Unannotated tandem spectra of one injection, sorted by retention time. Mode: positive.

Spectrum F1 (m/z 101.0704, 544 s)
# Peak m/z	RA
101.050	0.24
101.071	1.00

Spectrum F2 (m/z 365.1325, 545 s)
# Peak m/z	RA
185.891	0.25
220.948	0.05
305.133	0.18
362.143	0.14
365.137	1.00

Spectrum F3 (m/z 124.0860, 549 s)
# Peak m/z	RA
123.092	0.26
123.971	0.11
124.044	0.07
124.087	1.00

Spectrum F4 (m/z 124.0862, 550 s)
# Peak m/z	RA
84.042	0.12
124.089	1.00

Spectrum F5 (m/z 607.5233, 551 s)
# Peak m/z	RA
97.097	0.09
115.110	0.07
117.090	0.08
153.128	0.09
231.151	0.07
233.175	0.06
249.065	0.08
267.132	0.07
303.288	0.05
315.177	0.06
315.987	0.07
331.266	0.08
337.112	0.09
495.317	0.06
525.370	0.07
541.394	0.06
603.899	0.05
607.525	1.00

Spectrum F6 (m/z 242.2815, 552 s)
# Peak m/z	RA
105.005	0.13
242.284	1.00

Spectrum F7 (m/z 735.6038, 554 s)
# Peak m/z	RA
99.083	0.16
99.117	0.15
117.091	0.12
283.264	0.34
371.202	0.12
383.254	0.17
487.308	0.12
545.389	0.12
582.908	0.13
685.124	0.18
686.481	0.12
687.153	0.18
698.470	0.15
732.654	0.18
732.826	0.23
733.489	0.15
733.835	0.22
735.609	1.00

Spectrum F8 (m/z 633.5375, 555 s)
# Peak m/z	RA
81.031	0.05
115.075	0.05
115.112	0.08
117.091	0.26
117.125	0.07
158.123	0.06
173.154	0.07
175.131	0.09
231.223	0.06
233.172	0.16
271.140	0.07
309.229	0.09
310.277	0.05
329.213	0.05
371.256	0.05
485.345	0.07
505.355	0.05
633.540	1.00

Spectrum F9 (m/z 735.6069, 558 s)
# Peak m/z	RA
99.076	0.06
189.125	0.04
270.216	0.05
283.260	0.07
286.290	0.04
289.218	0.05
323.286	0.05
360.273	0.06
371.241	0.05
389.282	0.04
508.583	0.04
570.712	0.04
694.949	0.05
696.236	0.04
732.833	0.11
733.516	0.05
733.824	0.07
735.608	1.00

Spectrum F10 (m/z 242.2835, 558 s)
# Peak m/z	RA
241.102	0.16
241.143	0.17
241.223	0.06
242.145	0.17
242.256	0.08
242.283	1.00

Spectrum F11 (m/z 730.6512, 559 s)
# Peak m/z	RA
115.113	0.09
233.180	0.09
247.245	0.09
283.259	0.09
283.755	0.08
309.277	1.00
310.282	0.16
337.303	0.10
369.254	0.10
431.294	0.10
582.401	0.11
652.955	0.09
706.168	0.10
727.511	0.52
728.007	0.43
728.514	0.43
729.021	0.16
730.658	0.20

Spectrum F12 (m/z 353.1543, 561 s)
# Peak m/z	RA
76.071	0.10
175.129	0.11
205.081	0.11
310.332	0.12
333.197	0.13
351.212	0.42
353.157	1.00

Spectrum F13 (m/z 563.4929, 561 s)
# Peak m/z	RA
175.131	0.64
251.201	0.48
310.309	0.67
325.212	0.29
337.102	0.62
343.122	0.74
357.000	0.48
412.273	0.57
515.328	0.48
516.345	0.52
558.252	0.21
560.466	0.40
560.502	0.40
561.197	0.45
561.336	0.62
561.409	0.45
561.492	1.00
561.621	0.43

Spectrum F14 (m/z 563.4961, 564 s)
# Peak m/z	RA
175.142	0.05
221.141	0.04
226.953	0.09
282.274	0.05
298.219	0.07
309.332	0.05
310.307	0.04
312.317	0.05
337.109	0.06
360.780	0.05
412.863	0.05
469.319	0.05
561.262	0.06
561.339	0.07
561.404	0.10
561.488	0.08
561.560	0.04
563.500	1.00

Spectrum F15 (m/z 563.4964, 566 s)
# Peak m/z	RA
208.918	0.03
296.334	0.04
297.240	0.07
349.198	0.04
357.181	0.05
369.242	0.04
414.248	0.03
457.253	0.03
553.369	0.03
554.180	0.07
560.527	0.05
561.335	0.10
561.384	0.06
561.456	0.08
561.492	0.07
561.531	0.09
561.772	0.04
563.503	1.00

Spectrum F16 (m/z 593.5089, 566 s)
# Peak m/z	RA
90.977	0.09
190.907	0.07
203.101	0.11
244.161	0.08
258.817	0.11
280.144	0.07
310.310	0.09
326.316	0.08
342.719	0.08
380.753	0.09
381.896	0.07
408.259	0.11
409.266	0.08
438.299	0.08
496.302	0.09
525.339	0.08
582.886	0.11
593.510	1.00

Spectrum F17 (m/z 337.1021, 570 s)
# Peak m/z	RA
133.963	0.15
151.104	0.16
163.911	0.09
171.039	0.07
252.879	0.08
267.139	0.12
334.394	0.04
335.182	0.15
335.218	0.07
337.107	1.00

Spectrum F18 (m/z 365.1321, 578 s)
# Peak m/z	RA
305.137	0.23
358.740	0.09
363.300	0.15
365.137	1.00

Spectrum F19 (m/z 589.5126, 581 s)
# Peak m/z	RA
87.043	0.15
100.087	0.13
117.093	0.12
176.142	0.07
323.118	0.07
323.275	0.07
389.264	0.09
400.255	0.10
423.291	0.07
467.323	0.11
492.511	0.12
542.192	0.09
554.367	0.13
563.378	0.06
563.444	0.06
587.557	0.07
587.631	0.09
589.519	1.00

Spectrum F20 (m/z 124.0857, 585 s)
# Peak m/z	RA
111.591	0.16
124.086	1.00

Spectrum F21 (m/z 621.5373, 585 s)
# Peak m/z	RA
161.002	0.11
173.118	0.12
231.194	0.13
250.257	0.11
298.263	0.11
309.336	0.14
379.231	0.11
396.919	0.12
435.285	0.12
467.315	0.11
525.348	0.17
526.347	0.13
563.359	0.11
604.596	0.11
605.606	0.11
619.365	0.13
619.529	0.35
621.545	1.00

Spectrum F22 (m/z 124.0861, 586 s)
# Peak m/z	RA
123.094	0.16
124.035	0.18
124.086	1.00

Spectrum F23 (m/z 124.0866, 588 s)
# Peak m/z	RA
123.090	0.21
123.969	0.17
124.088	1.00
124.117	0.14

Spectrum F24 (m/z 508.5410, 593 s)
# Peak m/z	RA
177.050	0.11
231.200	0.09
256.272	0.15
258.279	0.09
265.254	0.07
284.285	0.11
284.342	0.06
284.792	0.05
285.290	0.10
370.931	0.09
449.176	0.07
451.200	0.07
490.802	0.09
504.986	0.06
506.350	0.09
506.468	0.09
506.585	0.06
508.545	1.00

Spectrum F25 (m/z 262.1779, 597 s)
# Peak m/z	RA
149.068	0.14
180.983	0.13
189.088	0.10
204.121	0.09
205.061	0.05
206.112	0.09
217.161	0.08
220.093	0.13
245.155	0.08
255.874	0.12
262.179	1.00

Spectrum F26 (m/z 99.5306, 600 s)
# Peak m/z	RA
79.017	0.76
82.012	0.30
87.002	0.40
88.008	0.60
88.024	1.00
90.020	0.43
91.024	0.42
97.002	0.54
97.027	0.54
98.008	0.57

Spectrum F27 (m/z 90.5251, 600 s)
# Peak m/z	RA
79.019	0.41
88.024	1.00
88.504	0.34
88.524	0.40
90.528	0.65

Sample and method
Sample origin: Homo sapiens
Acquired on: maXis
Study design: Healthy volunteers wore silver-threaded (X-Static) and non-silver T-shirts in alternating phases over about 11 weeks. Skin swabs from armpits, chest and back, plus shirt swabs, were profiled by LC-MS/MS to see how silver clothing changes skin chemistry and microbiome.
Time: Week 4
Clinical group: healthy
Method: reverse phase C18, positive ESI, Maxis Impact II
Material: skin swab, upper back
Data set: Lululemon clothes study
